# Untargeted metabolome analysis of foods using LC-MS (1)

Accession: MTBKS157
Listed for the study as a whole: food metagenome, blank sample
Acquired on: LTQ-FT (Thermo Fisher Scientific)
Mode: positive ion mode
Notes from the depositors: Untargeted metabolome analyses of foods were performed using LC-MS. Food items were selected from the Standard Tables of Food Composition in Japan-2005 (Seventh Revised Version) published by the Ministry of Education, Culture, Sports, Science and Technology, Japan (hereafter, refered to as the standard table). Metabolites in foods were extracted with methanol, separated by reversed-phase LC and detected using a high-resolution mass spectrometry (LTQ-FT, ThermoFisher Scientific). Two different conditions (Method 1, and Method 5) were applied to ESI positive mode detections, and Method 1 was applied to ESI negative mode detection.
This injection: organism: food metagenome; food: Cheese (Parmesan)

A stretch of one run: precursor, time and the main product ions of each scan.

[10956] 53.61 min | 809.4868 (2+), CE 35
质荷比 | 相对强度
1457.0905 | 2.6
1245.8278 | 7.3
1152.9722 | 6.2
1146.8650 | 2.5
1145.6699 | 100.0
1144.7230 | 2.9
1127.6729 | 13.6
1079.1375 | 3.5
1069.0503 | 8.7
1065.7471 | 3.0
1047.4785 | 2.4
1046.6646 | 8.2
947.3071 | 2.7
933.9839 | 4.5
898.8519 | 5.0
876.6838 | 6.4
800.8360 | 5.6
792.5803 | 4.6
760.1718 | 3.3
744.0047 | 25.1
732.4184 | 3.5
718.3832 | 2.8
572.4219 | 5.5
474.1417 | 3.3
473.3972 | 45.4
452.9825 | 2.9
399.3508 | 2.3
342.1080 | 3.7

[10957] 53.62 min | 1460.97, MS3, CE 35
质荷比 | 相对强度
1444.2777 | 21.9
1443.6372 | 54.0
1442.3746 | 10.4
1419.1405 | 14.3
1417.1798 | 8.3
1362.0961 | 100.0
1361.4913 | 47.7
1343.7474 | 14.1
1326.7396 | 17.1
1315.9498 | 31.4
1264.8889 | 7.9
1230.7449 | 11.5
1202.6169 | 24.0
1185.5186 | 13.9
1151.8713 | 20.8
1134.5321 | 9.2
1100.8666 | 7.6
1020.6206 | 24.5
1017.6628 | 13.3
992.7327 | 12.4
979.1714 | 7.7
975.7002 | 18.7
960.7498 | 9.0
904.4373 | 7.8
881.6634 | 24.1
719.6772 | 17.8
702.5103 | 12.1
677.5339 | 9.5

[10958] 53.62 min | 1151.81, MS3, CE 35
质荷比 | 相对强度
1134.6969 | 100.0
1133.7172 | 79.4
1117.6990 | 20.1
1117.0024 | 13.3
1105.7178 | 9.5
1088.1816 | 10.9
1052.8837 | 90.0
1052.2500 | 36.5
1034.7448 | 48.6
1017.8357 | 19.4
1016.7952 | 20.9
1006.6937 | 39.5
921.5775 | 18.5
905.3242 | 12.4
904.5215 | 10.7
881.4209 | 11.2
876.7777 | 39.8
809.6827 | 11.3
694.5065 | 36.9
683.7024 | 12.2
668.7085 | 10.1
666.7559 | 15.9
653.1804 | 9.5
597.7336 | 11.3
595.1082 | 10.7
552.1028 | 7.9
507.2094 | 10.0
410.4998 | 24.2

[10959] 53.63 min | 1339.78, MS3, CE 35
质荷比 | 相对强度
1325.9700 | 52.6
1317.5251 | 100.0
1316.4506 | 74.7
1304.8047 | 31.8
1295.7532 | 37.7
1282.8210 | 53.9
1275.4244 | 47.1
1266.6504 | 67.4
1243.3038 | 57.0
1241.8721 | 48.3
1210.8844 | 43.2
1206.3839 | 71.9
1193.8690 | 53.7
1189.5116 | 35.2
1143.6754 | 36.8
1139.5149 | 54.2
1114.6951 | 98.9
1108.9653 | 31.2
1091.8623 | 56.4
1088.8699 | 36.9
1077.5697 | 33.5
1038.9897 | 35.7
1020.8329 | 51.0
974.8468 | 27.6
946.3335 | 28.9
720.6517 | 28.7
699.2368 | 27.3
434.3805 | 38.9

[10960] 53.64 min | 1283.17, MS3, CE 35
质荷比 | 相对强度
1268.9603 | 25.0
1265.6274 | 17.8
1231.0161 | 53.4
1227.4445 | 21.2
1226.0210 | 21.0
1218.5535 | 51.1
1217.6573 | 100.0
1189.7341 | 38.4
1184.9924 | 18.7
1177.6210 | 35.9
1120.5616 | 34.9
1112.9407 | 33.8
1112.2985 | 34.1
1104.8420 | 19.4
1091.5488 | 19.1
1088.1583 | 19.1
1073.4121 | 38.5
1052.6445 | 38.6
1016.0229 | 29.9
1015.1329 | 26.9
1002.4139 | 15.6
947.2386 | 34.5
946.3254 | 48.6
825.6472 | 14.9
799.4728 | 25.9
670.3356 | 26.3
625.0824 | 14.2
573.6041 | 24.3

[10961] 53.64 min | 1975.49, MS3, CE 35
质荷比 | 相对强度
1973.3828 | 70.3
1972.3074 | 57.8
1969.5256 | 84.8
1968.1924 | 33.9
1963.7939 | 91.9
1962.7664 | 60.9
1961.7800 | 19.5
1960.1184 | 64.7
1957.8818 | 45.3
1953.2273 | 100.0
1951.8977 | 11.2
1944.1685 | 20.7
1943.0974 | 23.9
1937.7046 | 11.8
1936.9329 | 53.4
1936.0100 | 12.0
1934.9324 | 25.7
1933.8672 | 74.6
1931.5979 | 73.8
1926.9863 | 15.8
1919.3125 | 33.2
1914.3611 | 41.4
1911.9763 | 18.3
1911.2175 | 10.3
1910.1543 | 9.7
1899.8813 | 17.9
1860.4592 | 45.0
1834.4832 | 12.0

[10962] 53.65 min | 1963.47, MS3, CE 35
质荷比 | 相对强度
1961.6038 | 20.4
1959.0491 | 7.4
1955.7322 | 8.2
1954.7676 | 21.6
1950.5667 | 14.4
1947.0457 | 4.9
1943.7114 | 6.2
1941.7483 | 8.7
1940.9355 | 28.4
1939.5999 | 100.0
1937.9470 | 34.1
1936.8064 | 31.8
1931.9333 | 4.7
1926.9182 | 4.6
1923.7117 | 6.9
1922.2671 | 6.1
1919.5210 | 10.9
1918.8716 | 4.6
1918.1804 | 3.1
1904.8931 | 13.5
1901.2358 | 4.3
1893.1543 | 3.4
1890.4255 | 25.6
1889.2732 | 5.3
1881.6792 | 10.1
1871.9941 | 8.4
1849.1704 | 3.5
1831.2249 | 3.4

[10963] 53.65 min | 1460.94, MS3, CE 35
质荷比 | 相对强度
1444.0548 | 100.0
1443.1956 | 4.5
1442.5907 | 47.9
1416.1630 | 16.3
1361.9424 | 14.7
1344.2543 | 8.4
1316.0135 | 20.5
1299.0546 | 30.1
1231.2598 | 3.9
1214.6782 | 7.3
1003.7245 | 14.5
1000.7338 | 51.9
989.7200 | 15.6
975.5273 | 19.1
876.4808 | 6.1
856.4733 | 12.4
805.6584 | 6.2
802.6320 | 7.8
759.2056 | 11.0
674.4762 | 6.3
668.7341 | 16.1
657.5927 | 5.0
632.9308 | 36.2
603.5649 | 14.3
580.5526 | 15.3
512.2615 | 17.5

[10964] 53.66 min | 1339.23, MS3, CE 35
质荷比 | 相对强度
1316.8669 | 7.7
1316.1370 | 28.7
1274.7183 | 14.9
1273.8411 | 100.0
1260.9586 | 6.5
1162.7705 | 30.0
1045.5142 | 22.8
1021.0581 | 11.1
1016.1868 | 35.6
781.5439 | 27.9
756.3710 | 11.2
555.1476 | 11.9

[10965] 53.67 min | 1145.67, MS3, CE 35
质荷比 | 相对强度
1127.8828 | 100.0
834.7885 | 35.9
820.2612 | 28.2

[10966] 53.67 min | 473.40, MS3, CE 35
质荷比 | 相对强度
427.4584 | 77.8
376.2787 | 100.0
358.2818 | 48.2
245.1261 | 22.3

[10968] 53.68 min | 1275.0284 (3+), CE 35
质荷比 | 相对强度
1999.5284 | 27.2
1998.5345 | 71.9
1996.2000 | 100.0
1989.1112 | 31.5
1986.3304 | 14.6
1985.4382 | 51.3
1983.6243 | 14.4
1979.8409 | 12.0
1978.3661 | 12.1
1977.2640 | 19.6
1975.4855 | 10.0
1972.3046 | 66.6
1970.6346 | 18.3
1964.7047 | 19.9
1961.2806 | 17.7
1959.0267 | 10.9
1957.9641 | 62.7
1954.0734 | 22.3
1937.1437 | 28.5
1929.4764 | 20.8
1924.2609 | 58.8
1923.1122 | 10.3
1919.4977 | 15.6
1912.6174 | 15.8
1910.9709 | 18.9
1902.3893 | 23.1
1900.2883 | 18.3
1383.8319 | 13.1

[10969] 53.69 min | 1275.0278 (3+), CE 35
质荷比 | 相对强度
1999.7327 | 2.6
1997.3312 | 15.8
1994.9967 | 2.7
1993.7562 | 100.0
1991.2037 | 3.9
1990.2909 | 5.0
1987.1790 | 2.3
1984.8439 | 3.9
1984.1366 | 8.5
1981.8263 | 3.5
1979.2767 | 2.5
1976.7805 | 10.7
1972.4504 | 7.3
1970.2719 | 2.4
1968.5458 | 4.1
1966.7860 | 5.6
1961.7527 | 6.0
1960.8602 | 14.3
1959.9387 | 5.3
1953.4773 | 4.4
1949.8275 | 4.4
1946.0331 | 3.1
1931.4828 | 3.0
1930.6472 | 7.0
1914.2606 | 3.1
1912.4250 | 4.6
1908.1301 | 2.1
1835.1707 | 2.9

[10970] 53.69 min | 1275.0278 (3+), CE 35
质荷比 | 相对强度
1999.6254 | 9.3
1996.6521 | 11.8
1995.9235 | 4.1
1992.3142 | 7.5
1987.6942 | 100.0
1985.4064 | 6.4
1979.2816 | 3.8
1968.3356 | 5.0
1960.5511 | 3.1
1953.0480 | 14.3
1940.1263 | 3.1
1932.8663 | 3.1
1912.1434 | 3.2
1905.3082 | 3.4
1903.9244 | 4.1
1735.8567 | 4.0
1734.7814 | 6.5
1675.3369 | 4.3
1666.4467 | 6.5
1386.7246 | 3.7
1384.3187 | 17.3
1383.6886 | 11.2
1375.2476 | 4.2
1255.7253 | 4.0
1219.6340 | 5.4
1186.7263 | 3.1
1058.6414 | 7.1
1057.6348 | 17.9

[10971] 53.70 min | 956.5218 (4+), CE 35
质荷比 | 相对强度
1999.3632 | 8.3
1998.4661 | 18.3
1994.0568 | 26.7
1992.0304 | 30.2
1990.9407 | 37.6
1986.3586 | 6.5
1985.4094 | 23.6
1982.1937 | 8.3
1980.3878 | 17.3
1978.9005 | 25.8
1976.4138 | 10.8
1974.5734 | 10.0
1969.1801 | 7.0
1967.5331 | 70.5
1964.5901 | 6.7
1962.0221 | 30.1
1960.2517 | 13.8
1958.5922 | 15.7
1947.8792 | 7.9
1944.3585 | 100.0
1930.2555 | 6.7
1927.1628 | 18.5
1923.3893 | 8.6
1918.2058 | 82.8
1913.2484 | 22.9
1909.3077 | 6.9
1880.3402 | 7.5
1052.7097 | 6.3

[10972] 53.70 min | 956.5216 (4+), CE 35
质荷比 | 相对强度
1998.1627 | 49.3
1995.6051 | 11.7
1991.9875 | 66.5
1988.4358 | 22.4
1986.1278 | 37.5
1982.8381 | 26.4
1981.0824 | 40.4
1973.7233 | 14.2
1971.1989 | 9.2
1969.2574 | 22.2
1966.1102 | 19.1
1963.6560 | 12.6
1962.8563 | 26.5
1961.5398 | 22.9
1959.8234 | 100.0
1958.1149 | 67.2
1953.9032 | 44.8
1949.2377 | 18.1
1944.6735 | 29.6
1943.8463 | 13.6
1927.1461 | 17.9
1908.3069 | 44.6
1906.9313 | 61.8
1885.5292 | 94.5
1863.3837 | 11.6
1771.8954 | 18.0
1138.8595 | 10.6
868.1288 | 10.6

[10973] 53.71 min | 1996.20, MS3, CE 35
质荷比 | 相对强度
1993.4004 | 12.2
1987.3711 | 8.0
1983.7456 | 14.6
1981.9329 | 10.9
1980.8406 | 4.4
1979.3879 | 4.0
1978.0908 | 23.7
1975.1338 | 40.8
1973.8015 | 8.2
1968.1145 | 5.7
1963.0759 | 9.0
1962.3992 | 15.9
1961.2622 | 6.0
1958.9236 | 42.1
1954.9353 | 22.5
1952.3357 | 3.7
1950.5583 | 14.3
1948.7356 | 10.5
1940.6616 | 100.0
1937.8335 | 5.4
1934.8445 | 9.9
1922.8999 | 5.2
1919.4651 | 5.4
1910.0640 | 12.4
1909.3020 | 5.0
1903.7197 | 4.9
1896.8701 | 18.6
1840.3467 | 8.6

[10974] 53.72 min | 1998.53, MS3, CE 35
质荷比 | 相对强度
1993.9031 | 100.0
1992.8237 | 29.9
1990.7458 | 2.0
1989.6799 | 3.1
1986.7544 | 3.7
1985.4800 | 5.5
1983.0605 | 18.4
1982.1257 | 32.4
1981.0842 | 4.0
1980.0801 | 2.1
1977.8750 | 3.8
1973.5562 | 3.8
1970.8289 | 12.7
1961.6995 | 3.7
1960.2195 | 4.1
1957.4958 | 11.8
1947.7026 | 7.9
1937.8699 | 2.0
1935.6018 | 2.4
1934.3225 | 5.3
1901.4529 | 1.7
1898.0037 | 1.6
1887.8960 | 3.0
1886.4211 | 1.8
1885.5544 | 1.8
1857.5186 | 4.2
1838.6138 | 1.8
1830.1277 | 12.4

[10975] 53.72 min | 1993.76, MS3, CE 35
质荷比 | 相对强度
1990.7317 | 4.3
1989.3713 | 17.7
1988.3176 | 11.5
1986.8689 | 5.7
1985.8125 | 33.1
1985.1758 | 22.0
1984.2773 | 13.8
1983.2273 | 4.3
1978.7593 | 13.0
1975.4268 | 26.6
1971.9497 | 7.1
1968.1848 | 100.0
1966.4937 | 10.8
1959.7454 | 19.2
1955.9041 | 6.7
1951.4817 | 12.4
1949.7788 | 55.2
1948.0400 | 68.7
1947.1719 | 4.8
1944.6721 | 4.7
1931.0085 | 38.8
1915.9092 | 9.5
1914.7800 | 4.1
1911.7156 | 9.1
1902.3962 | 4.2
1899.5664 | 23.4
1891.8538 | 4.9
1868.5994 | 5.1

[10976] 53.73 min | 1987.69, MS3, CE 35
质荷比 | 相对强度
1985.2346 | 70.8
1982.1267 | 34.6
1981.0227 | 19.2
1977.8467 | 13.2
1976.1204 | 8.5
1968.6321 | 8.5
1967.8342 | 21.6
1967.1497 | 11.6
1964.7937 | 18.1
1963.2451 | 10.0
1961.7937 | 9.4
1956.8701 | 21.9
1955.5811 | 7.7
1953.3777 | 29.3
1947.5737 | 13.6
1944.0303 | 7.7
1940.8445 | 16.9
1938.5356 | 12.6
1936.7073 | 7.6
1934.9946 | 17.5
1923.8091 | 17.5
1913.0920 | 100.0
1895.3430 | 10.1
1894.7271 | 12.1
1884.0500 | 10.0
1883.0667 | 20.7
1873.6150 | 10.7
1807.7676 | 7.6

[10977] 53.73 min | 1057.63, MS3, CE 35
质荷比 | 相对强度
1040.9003 | 15.6
908.7598 | 18.6
880.3433 | 29.9
809.4279 | 40.7
635.7677 | 35.2
583.6005 | 100.0
571.3921 | 5.3
566.1401 | 23.9
475.3883 | 9.0
455.3230 | 53.8
361.2923 | 11.5
342.2940 | 12.7
338.4019 | 16.2

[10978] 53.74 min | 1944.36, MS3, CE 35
质荷比 | 相对强度
1942.2852 | 12.0
1941.0193 | 21.8
1939.9954 | 10.3
1935.0796 | 71.0
1934.3259 | 21.9
1931.6946 | 11.5
1927.2476 | 8.2
1926.6077 | 7.6
1923.2383 | 39.7
1917.6594 | 100.0
1914.2021 | 9.7
1913.3525 | 7.3
1912.4666 | 7.3
1909.6758 | 14.0
1908.7971 | 7.9
1894.5249 | 21.3
1888.5901 | 14.5
1885.2678 | 46.3
1883.5176 | 55.2
1868.0837 | 9.2
1853.0032 | 11.8
1852.1255 | 13.4
1849.4683 | 11.1
1848.1362 | 11.4
1837.7168 | 9.0
1800.4053 | 39.5
1799.0662 | 9.5
1775.9673 | 10.4

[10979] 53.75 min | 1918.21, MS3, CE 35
质荷比 | 相对强度
1912.7473 | 2.7
1907.6169 | 4.4
1904.5203 | 2.3
1903.6118 | 3.0
1901.4360 | 3.9
1900.3445 | 6.4
1895.3328 | 100.0
1893.2231 | 5.5
1887.5696 | 15.9
1886.2756 | 2.4
1883.1868 | 3.6
1877.6267 | 48.8
1873.4294 | 4.4
1870.8379 | 9.9
1862.0029 | 3.9
1861.1440 | 2.2
1848.7571 | 3.0
1846.0386 | 19.2
1842.1672 | 5.9
1823.1147 | 6.4
1806.5088 | 4.3
1803.6045 | 3.7
1786.1350 | 2.8
1783.0833 | 4.5
1758.4646 | 2.2
1704.0789 | 4.6
1695.4155 | 2.4
870.5956 | 2.5

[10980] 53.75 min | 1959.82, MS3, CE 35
质荷比 | 相对强度
1956.8843 | 100.0
1955.8157 | 19.5
1952.3801 | 21.6
1950.0159 | 8.7
1948.9766 | 8.4
1948.2686 | 86.3
1944.1895 | 73.2
1931.9873 | 5.6
1930.4106 | 12.5
1924.6194 | 8.2
1922.1248 | 28.5
1921.3250 | 5.3
1917.1687 | 81.1
1913.9412 | 6.0
1913.2402 | 8.8
1911.9465 | 7.1
1911.2595 | 8.3
1897.6895 | 5.1
1896.7380 | 6.9
1895.4275 | 6.0
1890.3462 | 4.5
1885.6038 | 7.8
1865.0430 | 17.3
1863.2234 | 4.9
1853.6611 | 9.8
1848.9976 | 5.0
1825.5520 | 40.7
1744.4565 | 4.4

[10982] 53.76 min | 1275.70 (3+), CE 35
质荷比 | 相对强度
1999.6656 | 100.0
1998.6511 | 63.8
1995.1700 | 25.2
1994.3865 | 12.6
1993.3845 | 19.2
1992.5140 | 19.5
1991.6461 | 66.3
1990.0582 | 20.7
1989.0707 | 8.8
1988.2418 | 12.1
1986.7078 | 20.8
1984.4094 | 8.9
1982.3766 | 9.1
1981.6703 | 8.5
1976.5087 | 13.2
1973.9255 | 5.6
1972.0250 | 33.3
1971.2723 | 6.5
1969.0446 | 7.2
1956.7438 | 20.2
1943.8859 | 11.0
1941.5350 | 12.2
1940.1307 | 11.3
1899.1022 | 5.6
1894.2577 | 14.0
1887.5922 | 6.7
1837.1335 | 8.9
1383.5647 | 6.1

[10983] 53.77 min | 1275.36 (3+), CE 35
质荷比 | 相对强度
1996.6165 | 8.7
1993.4835 | 57.8
1990.0424 | 17.9
1989.4381 | 8.2
1987.0319 | 19.1
1985.6581 | 5.7
1983.6218 | 7.3
1976.2543 | 18.7
1972.6604 | 7.3
1969.8855 | 10.9
1966.0140 | 54.9
1963.6652 | 9.3
1962.4310 | 10.0
1957.4076 | 100.0
1956.6326 | 10.1
1954.8973 | 25.4
1943.6583 | 16.4
1942.2621 | 10.8
1941.2487 | 5.2
1937.7639 | 25.9
1931.3634 | 9.2
1921.0399 | 8.7
1914.9620 | 5.0
1900.9520 | 58.5
1893.9838 | 25.7
1890.5768 | 5.3
1874.1910 | 9.7
1852.9076 | 6.2

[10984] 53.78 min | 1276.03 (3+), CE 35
质荷比 | 相对强度
1999.4891 | 19.6
1996.6886 | 16.7
1994.9495 | 12.4
1990.1722 | 15.5
1989.1365 | 14.5
1988.2019 | 100.0
1984.8319 | 8.7
1982.8790 | 9.3
1981.9373 | 27.3
1980.5350 | 23.0
1976.5339 | 10.4
1973.6271 | 29.2
1962.6456 | 29.9
1955.9750 | 53.0
1952.5055 | 18.9
1949.0477 | 38.9
1946.3824 | 49.6
1942.8260 | 19.2
1938.8512 | 9.5
1928.3273 | 10.3
1920.6659 | 11.9
1920.0432 | 10.8
1915.7946 | 9.3
1900.7372 | 16.0
1383.8268 | 12.8
1380.7828 | 8.3
1234.3462 | 11.1
1057.7444 | 11.5

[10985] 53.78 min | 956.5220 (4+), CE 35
质荷比 | 相对强度
1999.9274 | 17.7
1998.5002 | 79.5
1997.7457 | 50.7
1996.8684 | 12.9
1995.7831 | 20.4
1994.2302 | 10.9
1991.0280 | 7.6
1989.0905 | 19.1
1985.8690 | 20.4
1984.5458 | 28.1
1983.2911 | 38.7
1982.6456 | 91.8
1981.8781 | 13.8
1981.2659 | 10.4
1977.9320 | 23.2
1976.7435 | 8.6
1958.4598 | 7.2
1954.0421 | 6.8
1945.2931 | 23.0
1935.1122 | 7.6
1931.4105 | 14.0
1926.4476 | 9.6
1924.6990 | 7.2
1920.0846 | 13.0
1919.3431 | 34.5
1916.4149 | 8.7
1914.6456 | 100.0
1882.6599 | 15.7

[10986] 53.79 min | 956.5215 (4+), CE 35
质荷比 | 相对强度
1998.6155 | 14.2
1997.0968 | 33.2
1996.0472 | 45.2
1991.8801 | 12.5
1988.2579 | 12.4
1987.0525 | 34.0
1985.2242 | 9.5
1983.4449 | 11.6
1953.7478 | 12.1
1945.8409 | 17.9
1940.4594 | 77.7
1934.7073 | 100.0
1933.7604 | 16.1
1913.6086 | 10.6
1911.4641 | 10.7
1735.9178 | 11.1
1735.0673 | 14.3
1383.8572 | 29.8
1117.1715 | 10.9
1057.5985 | 31.8
1032.5502 | 34.2
970.7805 | 11.5
922.9985 | 63.8
919.4495 | 71.1
917.1736 | 9.3
908.6197 | 11.6
868.1815 | 86.4
583.5156 | 9.1

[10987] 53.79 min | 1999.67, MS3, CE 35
质荷比 | 相对强度
1998.0513 | 24.4
1996.8855 | 42.8
1995.9355 | 82.6
1994.0020 | 100.0
1993.0110 | 22.0
1992.3191 | 44.6
1991.5081 | 10.4
1990.5828 | 14.8
1988.2561 | 22.3
1986.5022 | 20.3
1983.1755 | 15.4
1982.2886 | 13.7
1979.6594 | 23.0
1978.4851 | 12.2
1976.7949 | 38.3
1975.4128 | 39.1
1969.5039 | 59.5
1966.7166 | 17.6
1963.2827 | 51.1
1959.1184 | 14.5
1940.6677 | 35.4
1934.1772 | 21.7
1920.1221 | 36.5
1918.8840 | 10.8
1913.0090 | 12.5
1871.9780 | 10.9
1864.8706 | 62.7
1827.5549 | 12.5

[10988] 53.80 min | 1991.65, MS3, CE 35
质荷比 | 相对强度
1989.7717 | 9.8
1988.5403 | 6.2
1987.3772 | 8.0
1984.6975 | 18.2
1982.9849 | 10.7
1981.3123 | 5.1
1980.3630 | 7.8
1979.0735 | 17.8
1978.0120 | 19.2
1976.7864 | 21.3
1974.3474 | 6.9
1972.9836 | 100.0
1969.7549 | 15.0
1968.4143 | 10.7
1965.9766 | 7.9
1964.4966 | 28.3
1954.9441 | 17.6
1951.1277 | 7.9
1948.0647 | 7.2
1942.8386 | 8.6
1937.9380 | 19.4
1920.3315 | 5.1
1917.8635 | 11.0
1894.3801 | 4.7
1890.9431 | 14.9
1875.8130 | 13.2
1862.4961 | 6.2
1832.7781 | 5.0

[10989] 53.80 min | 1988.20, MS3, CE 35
质荷比 | 相对强度
1984.9016 | 7.0
1983.2278 | 43.4
1982.4546 | 17.9
1981.6975 | 100.0
1977.0544 | 18.7
1976.1042 | 8.9
1974.4343 | 10.1
1972.5481 | 6.3
1969.7837 | 12.8
1968.5378 | 4.4
1964.4412 | 4.5
1961.1299 | 5.2
1959.7854 | 6.0
1956.9265 | 4.6
1954.3818 | 4.9
1951.6428 | 15.7
1944.3691 | 5.1
1942.1863 | 13.8
1940.5417 | 4.2
1939.6885 | 4.5
1937.8801 | 12.2
1935.9597 | 8.3
1935.3477 | 8.7
1922.9929 | 9.3
1907.9365 | 8.8
1872.4421 | 5.1
1870.2500 | 19.1
1861.0652 | 4.5

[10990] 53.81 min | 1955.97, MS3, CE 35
质荷比 | 相对强度
1953.9636 | 19.4
1949.8430 | 11.6
1948.7903 | 100.0
1948.0110 | 5.3
1946.4001 | 16.5
1945.7507 | 11.0
1942.4905 | 5.8
1941.1602 | 11.0
1930.6360 | 33.0
1929.3303 | 14.8
1927.9778 | 8.1
1924.4373 | 6.0
1922.4604 | 15.4
1921.0588 | 4.0
1919.0212 | 77.2
1915.3140 | 4.3
1914.1372 | 8.8
1908.2063 | 5.2
1894.3071 | 4.3
1893.0210 | 11.7
1890.9204 | 11.6
1890.1104 | 6.0
1888.7585 | 20.0
1870.2507 | 6.8
1843.9387 | 8.2
1832.2544 | 22.6
1821.1350 | 13.7
1801.6960 | 5.8

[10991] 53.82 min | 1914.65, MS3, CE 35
质荷比 | 相对强度
1910.7400 | 6.9
1908.8352 | 27.4
1908.0105 | 3.9
1903.0876 | 3.1
1899.8516 | 100.0
1896.3750 | 10.7
1892.0593 | 6.7
1890.1743 | 88.9
1884.3899 | 13.5
1882.3953 | 5.6
1880.3477 | 3.7
1874.5244 | 5.5
1871.0442 | 3.1
1868.8564 | 11.0
1866.8701 | 8.7
1864.2139 | 23.2
1861.5771 | 3.2
1859.4072 | 36.9
1852.1758 | 13.6
1845.9939 | 54.5
1824.7927 | 4.3
1812.1826 | 3.2
1802.6445 | 3.3
1790.7485 | 2.9
1772.7607 | 4.4
1771.8223 | 3.2
1765.9766 | 16.8
1752.3765 | 2.6

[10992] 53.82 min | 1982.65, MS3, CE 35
质荷比 | 相对强度
1980.5139 | 8.8
1978.2063 | 26.2
1974.1863 | 84.9
1972.6929 | 11.5
1971.4175 | 10.7
1970.5386 | 12.1
1968.9841 | 18.9
1967.0913 | 85.8
1966.2385 | 8.8
1964.5447 | 47.2
1956.2219 | 65.6
1953.0715 | 10.8
1952.2954 | 5.8
1950.1592 | 100.0
1945.2468 | 54.5
1936.1790 | 35.8
1931.6453 | 25.7
1928.9475 | 19.2
1927.8184 | 7.3
1926.0027 | 19.5
1925.0500 | 5.7
1910.3040 | 6.4
1895.0242 | 31.9
1893.2617 | 20.5
1879.6089 | 16.5
1850.0396 | 6.9
1846.4072 | 34.0
1785.5369 | 6.2

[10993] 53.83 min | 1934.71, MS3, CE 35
质荷比 | 相对强度
1932.7429 | 13.5
1932.0476 | 12.3
1931.2292 | 96.7
1929.8054 | 14.6
1928.2383 | 12.4
1927.1755 | 12.1
1923.7183 | 10.1
1922.5557 | 13.5
1920.2966 | 47.2
1912.3518 | 21.7
1910.5378 | 61.9
1908.9285 | 14.7
1906.0400 | 34.3
1902.1587 | 28.8
1897.8301 | 86.9
1894.9751 | 15.5
1892.9309 | 75.7
1890.5715 | 26.8
1888.1997 | 14.0
1886.7690 | 11.8
1885.9983 | 11.4
1873.3901 | 18.9
1858.2710 | 11.1
1849.8403 | 10.2
1848.7488 | 35.6
1847.2429 | 66.9
1837.7749 | 100.0
1826.5142 | 18.5

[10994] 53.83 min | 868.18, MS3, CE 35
质荷比 | 相对强度
851.1381 | 53.6
794.8393 | 21.7
637.6273 | 25.1
615.1584 | 100.0
471.3082 | 57.5
365.3032 | 41.5

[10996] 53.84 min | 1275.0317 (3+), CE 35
质荷比 | 相对强度
1999.8289 | 24.7
1998.8137 | 30.1
1996.3074 | 10.6
1995.6481 | 27.7
1994.6223 | 19.8
1990.5106 | 14.5
1989.8293 | 7.1
1986.5836 | 11.1
1985.6415 | 100.0
1984.3990 | 47.1
1983.1780 | 15.8
1980.9147 | 12.3
1977.1921 | 55.8
1973.3152 | 8.3
1972.0382 | 10.8
1970.8674 | 23.6
1966.4749 | 15.1
1965.3313 | 18.1
1964.2454 | 7.0
1958.5406 | 6.7
1955.9830 | 8.8
1954.9843 | 18.8
1953.2511 | 10.0
1947.8351 | 25.4
1943.7946 | 8.9
1918.7941 | 9.7
1899.1034 | 16.9
1888.8728 | 15.9

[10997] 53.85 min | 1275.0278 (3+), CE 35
质荷比 | 相对强度
1999.0812 | 31.5
1996.1477 | 88.6
1994.7084 | 22.1
1992.4611 | 14.9
1990.5632 | 26.4
1984.8964 | 100.0
1982.7135 | 16.4
1981.8108 | 11.9
1979.9037 | 17.1
1977.5240 | 51.6
1970.5022 | 15.2
1969.5861 | 25.0
1968.2474 | 34.0
1964.9318 | 15.0
1963.2242 | 17.8
1961.9301 | 16.6
1959.4117 | 9.5
1950.6340 | 12.4
1949.7302 | 21.1
1947.8734 | 23.3
1939.7994 | 12.1
1938.1793 | 9.4
1935.3822 | 10.4
1934.1012 | 9.1
1933.2405 | 16.8
1920.0787 | 29.7
1890.7958 | 23.8
1790.3531 | 10.2

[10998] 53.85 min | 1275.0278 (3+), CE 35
质荷比 | 相对强度
1999.0343 | 30.2
1998.1301 | 12.9
1994.1456 | 12.4
1992.6278 | 11.0
1991.3782 | 13.3
1983.9520 | 8.2
1982.9054 | 100.0
1980.9811 | 28.7
1978.4034 | 9.6
1970.2240 | 5.2
1969.5232 | 23.5
1966.9353 | 14.4
1954.8861 | 7.7
1946.9086 | 34.3
1940.9127 | 6.5
1938.1057 | 5.5
1936.2655 | 6.9
1917.7538 | 7.2
1905.4135 | 12.2
1736.0800 | 7.0
1734.9387 | 10.1
1666.4763 | 5.9
1384.0852 | 37.3
1375.1366 | 5.6
1058.6724 | 7.3
1057.6106 | 19.6
1032.7460 | 7.6
868.1106 | 7.1

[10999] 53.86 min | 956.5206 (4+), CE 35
质荷比 | 相对强度
1998.7483 | 11.9
1996.8783 | 13.1
1993.8170 | 30.6
1991.1769 | 16.8
1990.1844 | 44.7
1989.0958 | 15.3
1985.8802 | 22.4
1983.5477 | 100.0
1982.4509 | 16.8
1980.3768 | 14.1
1976.0959 | 23.0
1973.6853 | 19.3
1969.4818 | 76.9
1967.1327 | 18.1
1966.4524 | 57.5
1960.7123 | 12.5
1958.6742 | 59.1
1957.8044 | 11.2
1955.4747 | 41.2
1941.4441 | 26.7
1939.2826 | 14.1
1936.5159 | 35.7
1933.0470 | 50.4
1932.1130 | 18.8
1914.5021 | 18.9
1913.2426 | 22.1
1894.0339 | 10.2
1887.5106 | 15.2

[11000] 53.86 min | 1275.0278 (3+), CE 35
质荷比 | 相对强度
1999.7839 | 12.1
1998.0912 | 32.8
1996.5221 | 24.5
1995.3656 | 29.0
1994.3064 | 29.8
1989.9310 | 14.7
1989.0365 | 25.0
1981.2278 | 13.9
1977.3698 | 11.9
1975.4968 | 14.3
1973.2943 | 100.0
1961.5126 | 13.2
1943.3938 | 15.1
1931.7113 | 11.4
1912.7465 | 46.9
1735.9020 | 27.3
1734.8557 | 33.3
1675.2695 | 14.9
1666.3864 | 16.1
1384.4385 | 98.5
1383.7607 | 50.0
1375.4089 | 13.5
1334.6128 | 18.1
1225.6309 | 15.0
1058.7148 | 33.1
1057.5701 | 70.5
1032.6501 | 24.9
868.0614 | 10.9

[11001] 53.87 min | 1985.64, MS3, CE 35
质荷比 | 相对强度
1983.8752 | 65.4
1980.8054 | 8.3
1979.7561 | 7.0
1978.7976 | 9.5
1975.7483 | 20.9
1974.4934 | 13.8
1973.6580 | 24.1
1972.2170 | 11.9
1971.2632 | 19.8
1968.3914 | 12.8
1965.4651 | 100.0
1962.7888 | 24.4
1958.1846 | 17.6
1954.9521 | 8.3
1954.1667 | 33.0
1949.3831 | 39.8
1945.0923 | 14.6
1942.6780 | 31.2
1939.9480 | 7.7
1939.0574 | 19.2
1937.4734 | 7.8
1929.2122 | 40.7
1921.5095 | 45.7
1908.9006 | 62.4
1905.3440 | 12.0
1882.3660 | 7.0
1878.5046 | 15.9
1842.6309 | 6.5

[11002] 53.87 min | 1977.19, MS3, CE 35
质荷比 | 相对强度
1970.7190 | 48.1
1969.9216 | 13.5
1965.3401 | 32.6
1963.9558 | 100.0
1958.8279 | 9.6
1957.8274 | 36.1
1954.9358 | 10.2
1952.4436 | 7.7
1951.0955 | 26.5
1949.3967 | 6.0
1947.0220 | 52.5
1943.2927 | 15.5
1942.1270 | 7.7
1939.2705 | 22.6
1937.6494 | 52.1
1934.6050 | 8.4
1925.0408 | 31.2
1918.7048 | 14.0
1916.6482 | 5.7
1914.8979 | 6.1
1910.3401 | 7.2
1899.4062 | 17.5
1894.9705 | 9.6
1888.2903 | 13.1
1885.7554 | 17.0
1882.3870 | 7.5
1837.7009 | 8.8
1775.8394 | 6.2

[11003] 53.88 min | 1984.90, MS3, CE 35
质荷比 | 相对强度
1983.0803 | 40.8
1979.3718 | 24.2
1977.4031 | 42.6
1973.2708 | 25.4
1969.5701 | 16.1
1968.5698 | 100.0
1967.9187 | 36.3
1965.8660 | 15.9
1963.3098 | 24.5
1961.2820 | 17.7
1955.7324 | 22.4
1954.0903 | 18.5
1947.8933 | 15.6
1944.3782 | 17.9
1943.4365 | 39.9
1942.4412 | 18.1
1937.7854 | 15.9
1934.8640 | 34.2
1931.8093 | 24.1
1930.0344 | 15.8
1923.7668 | 17.7
1916.5879 | 28.9
1915.7302 | 16.9
1911.0645 | 17.9
1906.5310 | 38.6
1900.2520 | 18.9
1880.2266 | 19.9
1861.1763 | 26.7

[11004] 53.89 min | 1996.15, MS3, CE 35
质荷比 | 相对强度
1993.9055 | 78.8
1992.8391 | 26.9
1991.9321 | 17.5
1990.6780 | 32.4
1987.1221 | 100.0
1986.2620 | 55.7
1985.3284 | 31.3
1983.1233 | 51.1
1980.4844 | 28.9
1979.2327 | 17.8
1976.4587 | 21.1
1975.4531 | 26.5
1968.3005 | 72.5
1963.7798 | 38.7
1962.5256 | 22.6
1959.1023 | 82.6
1957.9258 | 14.8
1952.7375 | 30.0
1949.9685 | 17.3
1946.9551 | 12.6
1945.7200 | 80.5
1935.1433 | 16.2
1918.9526 | 14.5
1917.7903 | 20.9
1905.6931 | 24.0
1898.9985 | 17.1
1895.7363 | 17.5
1892.0342 | 13.6

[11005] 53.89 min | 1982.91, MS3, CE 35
质荷比 | 相对强度
1975.1431 | 86.4
1970.2761 | 33.0
1968.8469 | 73.3
1965.9790 | 19.4
1965.2627 | 13.7
1962.1814 | 17.8
1954.5173 | 23.9
1953.5298 | 19.0
1950.7083 | 23.6
1949.5708 | 20.2
1948.6995 | 43.5
1946.5845 | 14.7
1945.9592 | 15.0
1941.2439 | 25.9
1940.2063 | 17.9
1937.2292 | 52.6
1935.6736 | 13.2
1933.4363 | 37.5
1928.0522 | 100.0
1926.7974 | 16.9
1919.1165 | 72.5
1913.4602 | 31.9
1908.9109 | 14.7
1904.8545 | 14.0
1899.4871 | 16.4
1885.8127 | 16.8
1827.9976 | 37.2
1799.9727 | 79.2

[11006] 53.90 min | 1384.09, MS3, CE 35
质荷比 | 相对强度
1294.7518 | 48.1
1032.7095 | 72.3
944.2367 | 74.2
864.6455 | 100.0

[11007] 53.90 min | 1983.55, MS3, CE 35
质荷比 | 相对强度
1980.8362 | 100.0
1978.7146 | 32.2
1977.7971 | 24.0
1975.4438 | 39.6
1974.5457 | 19.4
1972.6467 | 49.2
1969.7678 | 28.5
1968.5906 | 14.3
1967.8713 | 23.3
1964.5559 | 23.5
1958.6157 | 20.7
1957.3562 | 20.7
1956.4941 | 15.3
1955.5950 | 16.2
1951.9397 | 20.8
1948.6277 | 15.2
1943.4402 | 35.1
1941.5952 | 18.3
1933.0789 | 25.6
1928.3547 | 18.8
1922.1775 | 19.4
1907.7444 | 22.4
1906.2634 | 45.1
1898.7952 | 13.9
1891.5869 | 15.6
1867.9656 | 53.9
1828.0593 | 25.0
1825.7158 | 33.1

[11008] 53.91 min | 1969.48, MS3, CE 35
质荷比 | 相对强度
1966.3010 | 25.0
1965.0586 | 65.0
1963.2498 | 9.7
1961.8333 | 11.2
1960.9346 | 10.2
1956.2339 | 6.0
1954.3162 | 6.0
1951.8020 | 5.5
1950.8225 | 20.7
1947.9534 | 23.7
1946.9587 | 100.0
1945.7764 | 16.9
1941.6223 | 10.7
1939.7590 | 5.3
1936.5627 | 36.9
1933.6340 | 13.5
1932.7815 | 6.9
1932.1003 | 6.7
1927.0137 | 10.9
1924.7175 | 18.2
1922.0466 | 21.4
1912.0095 | 7.4
1898.1733 | 13.5
1887.5935 | 8.1
1868.6475 | 6.0
1829.9587 | 7.8
1784.6069 | 8.8
1693.7161 | 6.9

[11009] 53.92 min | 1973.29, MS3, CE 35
质荷比 | 相对强度
1971.5505 | 9.9
1970.8213 | 24.9
1968.9749 | 12.9
1968.0247 | 17.3
1966.9241 | 7.2
1963.6365 | 16.7
1961.5510 | 13.8
1958.8054 | 43.3
1957.5706 | 11.5
1956.2568 | 35.5
1954.4470 | 100.0
1953.2874 | 13.4
1950.5249 | 41.4
1947.0093 | 11.5
1946.3096 | 23.6
1944.2837 | 25.0
1942.2107 | 14.9
1935.6328 | 9.5
1932.8542 | 13.0
1925.3047 | 55.6
1923.7161 | 9.0
1914.0076 | 10.4
1911.0498 | 7.7
1906.7585 | 10.4
1905.7349 | 19.4
1903.4314 | 14.4
1891.2278 | 42.8
1856.9387 | 24.3
